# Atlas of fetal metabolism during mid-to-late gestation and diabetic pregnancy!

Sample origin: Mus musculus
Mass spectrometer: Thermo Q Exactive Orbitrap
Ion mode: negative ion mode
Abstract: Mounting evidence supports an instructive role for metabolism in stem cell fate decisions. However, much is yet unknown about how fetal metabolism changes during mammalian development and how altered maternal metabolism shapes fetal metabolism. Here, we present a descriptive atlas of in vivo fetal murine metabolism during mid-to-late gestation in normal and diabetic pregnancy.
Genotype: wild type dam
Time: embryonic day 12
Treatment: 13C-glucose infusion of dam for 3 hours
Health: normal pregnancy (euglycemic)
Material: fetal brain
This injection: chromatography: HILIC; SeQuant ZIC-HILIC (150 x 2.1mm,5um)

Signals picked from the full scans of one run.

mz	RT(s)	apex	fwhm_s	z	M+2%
262.9521	619	1.2e5	20	-	-
200.9639	619	1.0e5	16	-	-
287.9521	619	8.2e4	19	-	-
714.2409	619	6.5e4	16	-	-
110.9683	619	6.3e4	16	-	-
465.9796	619	6.0e4	23	-	-
366.9250	619	5.3e4	16	-	-
228.9198	619	4.5e4	19	-	-
88.9637	619	4.4e4	13	-	-
289.9479	619	4.2e4	19	-	-
88.9793	619	3.0e4	13	-	-
348.9145	619	2.8e4	16	-	-
243.4709	619	2.8e4	20	-	-
201.0391	619	2.2e4	16	-	-
290.9453	619	1.9e4	13	-	-
116.9813	619	1.9e4	30	-	-
150.9607	619	1.7e4	13	-	-
198.0030	619	1.7e4	17	-	-
487.9485	619	1.6e4	13	-	-
261.0716	622	2.3e5	16	1	-
247.0559	622	1.3e5	17	-	-
182.9900	622	1.1e5	82	-	-
208.9360	622	7.0e4	17	-	-
180.9797	622	4.4e4	30	-	-
244.9513	622	4.0e4	17	-	-
300.0381	622	3.2e4	16	-	-
168.9621	622	2.7e4	17	-	-
184.9346	622	2.1e4	23	-	-
139.0129	622	2.0e4	13	-	-
99.0071	622	1.9e4	46	-	-
184.9680	622	1.8e4	47	-	-
123.9004	622	1.3e4	57	-	-
344.0276	625	1.4e5	14	-	-
246.0606	625	1.1e5	17	-	-
169.9836	625	8.3e4	17	-	-
308.0465	625	6.7e4	17	-	-
96.9835	625	5.2e4	20	-	-
136.9384	625	3.1e4	14	-	-
229.0453	625	2.6e4	17	-	-
401.0486	625	2.3e4	13	-	-
136.9509	625	2.1e4	13	-	-
254.9108	625	1.3e4	13	-	-
270.9242	628	2.5e5	14	-	-
118.9404	628	2.4e5	17	-	-
252.9135	628	1.4e5	17	-	-
195.9254	628	1.4e5	17	-	-
267.9513	628	9.6e4	14	-	-
306.9963	628	8.1e4	17	-	-
282.9519	628	7.3e4	17	-	-
216.9168	628	6.6e4	17	-	-
158.9328	628	5.6e4	17	-	-
348.9010	628	5.5e4	14	-	-
97.9578	628	5.5e4	17	-	-
272.9132	628	5.4e4	17	-	-
254.9025	628	4.8e4	14	-	-
395.0858	628	4.1e4	20	-	-
152.9160	628	3.3e4	20	-	-
304.9807	628	3.1e4	14	-	-
134.9143	628	2.1e4	20	-	-
196.9299	632	1.4e5	17	-	-
254.9898	632	8.7e4	20	-	-
352.9569	632	7.2e4	14	-	-
194.9552	632	7.0e4	14	-	-
273.0006	632	3.8e4	14	-	-
275.0161	632	3.2e4	20	-	-
306.0454	632	2.5e4	14	-	-
624.8858	632	2.3e4	30	-	-
505.4568	632	2.1e4	24	-	-
281.2475	632	1.4e4	216	-	-
230.9624	635	7.3e4	20	-	-
265.4663	635	5.9e4	27	2	-
542.9260	635	5.2e4	20	1	-
254.4691	635	5.1e4	24	2	-
273.4634	635	5.0e4	24	-	-
586.0580	635	4.2e4	17	-	-
482.9225	635	3.7e4	13	-	-
483.0745	635	3.4e4	23	-	-
560.9355	635	2.8e4	20	-	-
501.9320	635	2.8e4	13	-	-
553.9182	635	2.8e4	17	-	-
512.9194	635	2.7e4	13	-	-
542.8871	635	2.6e4	27	-	-
564.9077	635	2.5e4	17	-	-
547.9339	635	2.5e4	20	-	-
736.4288	635	2.1e4	13	-	-
249.1484	635	2.1e4	66	-	-
493.9432	639	1.8e5	17	2	-
507.9378	639	1.4e5	20	1	-
253.4660	639	1.1e5	20	2	-
252.9589	639	1.1e5	20	-	-
290.9663	639	9.5e4	17	-	-
526.9074	639	9.3e4	27	1	-
509.9444	639	8.6e4	24	1	-
240.9756	639	7.1e4	24	-	-
520.9040	639	6.9e4	24	1	-
522.9386	639	6.7e4	24	-	-
111.0183	639	5.9e4	37	-	-
158.9233	639	5.1e4	24	-	-
323.0268	639	4.9e4	20	-	-
505.4317	639	4.0e4	17	-	-
406.0029	639	3.7e4	17	-	-
200.9918	639	3.3e4	17	-	-
392.9017	639	3.3e4	27	-	-
515.9226	639	2.9e4	23	-	-
190.9960	639	2.4e4	27	-	-
260.9660	639	2.4e4	13	-	-
408.0095	639	2.1e4	20	-	-
482.6788	639	1.8e4	20	-	-
176.0177	642	2.2e5	20	-	-
191.0460	642	2.2e5	20	-	-
191.0111	642	1.9e5	27	-	-
85.0278	642	1.6e5	23	-	-
113.0137	642	1.3e5	17	-	-
177.0214	642	7.7e4	20	-	-
191.0064	642	7.4e4	27	-	-
190.9996	642	5.0e4	30	-	-
86.0311	642	4.8e4	20	-	-
445.0250	642	3.2e4	20	-	-
300.9491	642	3.1e4	20	-	-
136.0136	642	2.9e4	23	-	-
696.9546	642	2.7e4	13	-	-
310.9660	642	2.7e4	20	-	-
450.9461	642	2.4e4	17	-	-
607.0763	642	2.3e4	13	-	-
447.0318	642	1.9e4	13	-	-
178.0245	642	1.8e4	27	-	-
463.9968	642	1.8e4	23	-	-
415.9535	642	1.8e4	17	-	-
694.0461	642	1.7e4	13	-	-
247.0083	642	1.4e4	13	-	-
372.9687	645	2.2e5	24	1	25
212.9877	645	2.0e5	24	1	22
230.9984	645	1.8e5	24	1	29
293.9960	645	1.4e5	24	1	82
87.0070	645	1.4e5	34	-	-
604.0670	645	7.1e4	20	1	-
371.9726	645	5.6e4	24	-	-
217.0142	645	4.7e4	20	-	-
114.0171	645	4.1e4	20	-	-
369.0346	645	3.5e4	20	-	-
246.9759	645	3.1e4	20	-	-
88.0102	645	3.0e4	27	-	-
214.0035	645	3.0e4	30	-	-
215.0074	645	2.9e4	37	-	-
372.0447	645	2.0e4	17	-	-
126.9871	645	1.9e4	13	-	-
237.0903	645	1.8e4	435	-	-
405.0266	645	1.5e4	13	-	-
144.0649	645	1.4e4	346	-	-
299.0047	645	1.4e4	13	-	-
250.9852	645	1.4e4	20	-	-
366.0247	649	1.3e5	17	1	25
213.0002	649	1.1e5	30	-	-
262.0556	649	1.1e5	20	-	-
191.0298	649	6.5e4	30	-	-
191.9919	649	5.7e4	20	-	-
234.9824	649	4.2e4	37	-	-
191.0029	649	4.1e4	17	-	-
252.9804	649	3.4e4	27	-	-
182.5081	649	2.8e4	17	-	-
133.0166	649	2.0e4	454	-	-
192.0899	649	1.9e4	24	-	-
193.0068	649	1.4e4	20	-	-
190.9482	652	1.6e5	30	-	-
191.0253	652	1.0e5	30	-	-
182.8970	652	8.2e4	44	-	-
154.9638	652	4.5e4	20	-	-
493.4511	652	4.3e4	14	-	-
192.9537	652	4.0e4	30	-	-
168.9895	652	4.0e4	27	-	-
191.9511	652	3.9e4	30	-	-
191.0394	652	3.4e4	24	-	-
310.9771	652	2.9e4	34	-	-
184.8931	652	2.6e4	64	-	-
244.0451	652	1.6e4	20	-	-
91.0296	652	1.5e4	494	-	-
94.9544	652	1.4e4	139	-	-
170.4941	652	1.3e4	21	-	-
332.9590	652	1.3e4	31	-	-
191.0485	655	1.8e5	20	-	-
175.0232	655	1.4e5	24	-	-
264.9741	655	1.1e5	27	2	-
402.0091	655	1.0e5	21	-	-
341.9970	655	7.0e4	27	1	-
252.4675	655	6.0e4	21	-	-
192.0504	655	5.2e4	34	-	-
205.0335	655	4.9e4	24	-	-
345.0074	655	4.5e4	34	-	-
139.9972	655	3.7e4	20	-	-
209.0081	655	3.6e4	20	-	-
521.9543	655	3.6e4	24	-	-
623.9021	655	1.8e4	20	-	-
308.9768	655	1.8e4	41	-	-
190.9917	659	1.1e5	34	-	-
260.4738	659	1.1e5	21	2	-
183.0028	659	9.6e4	21	-	-
191.0862	659	8.6e4	20	-	-
139.0132	659	7.0e4	21	-	-
525.9230	659	4.8e4	27	-	-
190.9811	659	4.4e4	30	-	-
300.4568	659	3.1e4	27	-	-
579.9518	659	3.1e4	17	-	-
192.9973	659	2.8e4	34	-	-
492.9593	659	2.5e4	13	-	-
486.9914	659	2.5e4	21	-	-
249.1436	659	2.1e4	17	-	-
601.9198	659	2.0e4	13	-	-
525.9407	659	2.0e4	17	-	-
254.9118	659	1.6e4	83	-	-
261.4722	659	1.5e4	17	-	-
299.4622	659	1.3e4	20	-	-
286.0668	662	8.0e4	17	-	-
94.9914	662	7.3e4	27	-	-
402.0541	662	6.1e4	17	-	-
503.9579	662	5.9e4	17	-	-
130.0312	662	2.6e4	14	-	-
304.0598	665	8.6e4	17	-	-
174.9454	665	7.6e4	94	-	-
326.0589	665	6.3e4	17	-	-
191.9943	665	3.0e4	34	-	-
189.1234	665	2.6e4	21	-	-
348.0407	665	2.6e4	14	-	-
248.0223	665	2.5e4	28	-	-
462.0652	665	1.7e4	14	-	-
422.0857	669	1.2e5	17	1	-
184.9338	669	3.2e4	17	-	-
368.9977	669	1.7e4	21	-	-
131.0810	672	1.6e5	24	1	-
161.0075	672	8.5e4	17	-	-
183.0295	672	8.3e4	44	-	-
116.9813	672	8.1e4	24	-	-
464.0957	672	6.2e4	17	1	-
190.9503	672	3.7e4	35	-	-
467.1059	672	3.6e4	17	-	-
251.0401	672	2.3e4	24	-	-
126.0292	672	1.7e4	89	-	-
198.0141	672	1.6e4	14	-	-
189.0719	672	1.5e4	17	-	-
247.9623	676	4.3e4	17	-	-
336.0559	676	3.6e4	21	-	-
386.0318	676	3.1e4	21	-	-
216.9270	676	2.8e4	94	-	-
196.9273	676	2.2e4	87	-	-
305.0466	676	2.2e4	21	-	-
210.0032	676	1.6e4	35	-	-
205.0496	676	1.3e4	17	-	-
158.9424	679	6.6e4	87	-	-
182.9947	679	3.4e4	38	-	-
158.8915	679	2.2e4	24	-	-
180.9507	679	1.9e4	156	-	-
238.8688	683	2.0e5	21	-	-
237.8699	683	1.8e5	24	-	-
234.8709	683	1.7e5	21	-	-
242.8716	683	1.1e5	24	-	-
236.8691	683	1.1e5	21	-	-
239.8701	683	1.1e5	24	-	-
162.8918	683	6.4e4	28	-	-
160.8910	683	4.6e4	28	-	-
318.8467	683	4.3e4	21	-	-
159.8923	683	3.9e4	28	-	-
156.8933	683	3.3e4	28	-	-
316.8460	683	3.0e4	21	-	-
315.8469	683	3.0e4	21	-	-
197.0079	683	2.7e4	21	-	-
312.8479	683	2.6e4	14	-	-
161.8924	683	2.6e4	31	-	-
164.8938	683	2.5e4	28	-	-
411.0878	683	2.2e4	73	-	-
314.8460	683	1.9e4	14	-	-
317.8471	683	1.9e4	18	-	-
174.9163	683	1.3e4	76	-	-
302.0504	687	3.1e4	18	-	-
163.9975	687	2.2e4	21	-	-
156.0034	690	4.5e4	21	-	-
360.9692	690	3.6e4	59	-	-
168.9894	690	3.5e4	25	-	-
127.0133	690	1.6e4	153	-	-
218.0292	693	1.8e5	18	-	-
585.0445	693	1.1e5	21	1	9
582.0342	693	9.0e4	21	1	-
601.0072	693	8.4e4	21	1	20
219.0324	693	4.9e4	21	-	-
289.0087	693	4.5e4	21	-	-
220.0359	693	4.3e4	18	-	-
584.0407	693	3.2e4	21	-	-
174.0390	693	2.6e4	35	-	-
622.9897	693	2.5e4	21	-	-
524.9905	697	3.4e4	25	1	-
252.9231	697	3.1e4	59	-	-
526.9976	697	2.4e4	25	-	-
187.1189	697	2.3e4	25	-	-
559.9269	697	2.1e4	28	-	-
497.0631	697	1.8e4	14	-	-
166.0129	697	1.4e4	21	-	-
548.9658	697	1.4e4	28	-	-
272.4704	697	1.4e4	21	-	-
233.0290	700	1.9e5	17	-	-
271.4718	700	1.5e5	31	2	-
182.9874	700	9.5e4	14	-	-
145.0126	700	7.3e4	17	1	-
234.0324	700	6.6e4	17	-	-
235.0359	700	5.8e4	17	-	-
236.0391	700	5.8e4	17	-	-
546.9590	700	2.5e4	21	-	-
581.9084	700	1.5e4	24	-	-
220.5036	700	1.5e4	18	-	-
159.1123	704	4.4e4	24	-	-
565.9290	704	3.9e4	31	1	26
196.8935	704	3.2e4	38	-	-
808.1206	704	2.1e4	18	-	-
403.5566	704	1.7e4	21	-	-
641.9253	704	1.4e4	17	-	-
171.0284	707	1.3e5	24	-	-
173.0351	707	7.2e4	21	-	-
172.0316	707	4.8e4	21	-	-
127.0385	707	2.9e4	24	-	-
184.9664	711	9.0e4	100	-	-
140.9812	711	5.7e4	21	-	-
184.8945	711	2.1e4	100	-	-
116.9224	711	1.9e4	17	-	-
194.9118	711	1.7e4	45	-	-
143.9140	715	8.7e4	62	-	-
224.9143	715	3.9e4	80	-	-
485.1966	715	2.6e4	24	-	-
136.9480	715	2.5e4	93	-	-
134.9715	715	2.4e4	80	-	-
294.9027	715	1.9e4	66	-	-
194.8947	715	1.7e4	24	-	-
273.8821	718	8.8e4	45	-	-
182.9337	718	8.6e4	61	-	-
116.9129	718	2.5e4	49	-	-
204.0136	718	2.5e4	17	-	-
99.9241	718	2.3e4	65	-	-
116.8935	718	2.1e4	38	-	-
314.8850	718	2.1e4	38	-	-
368.8695	718	1.6e4	35	-	-
184.9365	718	1.5e4	49	-	-
117.9270	721	2.7e5	45	1	-
323.1446	721	1.8e5	24	1	-
114.9324	721	1.1e5	45	-	-
196.9019	721	1.1e5	45	-	-
118.9253	721	6.7e4	45	-	-
140.9765	721	5.9e4	83	-	-
290.8927	721	5.6e4	38	-	-
350.8590	721	5.5e4	42	1	-
250.0355	721	5.5e4	93	-	-
222.9138	721	4.9e4	73	-	-
228.9306	721	4.8e4	73	-	-
274.8794	721	3.6e4	45	-	-
345.1264	721	3.3e4	28	-	-
216.8524	721	3.1e4	31	-	-
246.9287	721	2.8e4	45	-	-
176.9406	721	2.8e4	70	-	-
194.9342	721	2.4e4	31	-	-
192.9180	721	2.4e4	83	-	-
286.0120	721	2.3e4	87	-	-
194.9386	721	2.3e4	45	-	-
290.0280	721	2.2e4	77	-	-
270.8874	721	2.1e4	38	-	-
244.9046	721	1.9e4	66	-	-
194.9136	721	1.9e4	35	-	-
156.9195	721	1.7e4	42	-	-
194.9507	721	1.7e4	63	-	-
272.0177	721	1.6e4	73	-	-
268.0701	721	1.5e4	73	-	-
162.9590	721	1.4e4	31	-	-
258.8905	721	1.4e4	66	-	-
148.9603	721	1.3e4	66	-	-
236.9202	721	1.2e4	73	-	-
192.9100	725	1.3e5	45	-	-
188.9379	725	9.9e4	77	-	-
156.9415	725	9.5e4	84	-	-
140.9639	725	7.2e4	80	1	-
180.9566	725	4.6e4	70	-	-
166.9558	725	4.5e4	97	-	-
254.9180	725	3.0e4	66	-	-
316.8888	725	2.6e4	75	-	-
312.0101	725	2.0e4	66	-	-
176.8940	725	2.0e4	41	-	-
264.9072	725	1.7e4	70	-	-
158.9744	725	1.4e4	73	-	-
122.9659	728	1.5e5	90	-	-
206.0453	728	6.6e4	90	-	-
206.9484	728	3.7e4	77	-	-
320.8941	728	2.2e4	38	-	-
138.9088	728	2.0e4	38	-	-
116.9607	728	1.9e4	45	-	-
116.9227	728	1.9e4	31	-	-
194.8954	728	1.9e4	35	-	-
131.9922	728	1.7e4	14	-	-
194.9768	728	1.4e4	45	-	-
154.9582	728	1.2e4	63	-	-
112.0024	732	6.9e4	24	-	-
183.9873	732	5.7e4	24	-	-
210.0030	732	5.1e4	18	-	-
204.9118	732	4.7e4	80	-	-
298.9122	732	4.7e4	45	-	-
166.0130	732	1.4e4	14	-	-
235.9523	735	7.3e4	38	-	-
198.9528	735	7.2e4	234	-	-
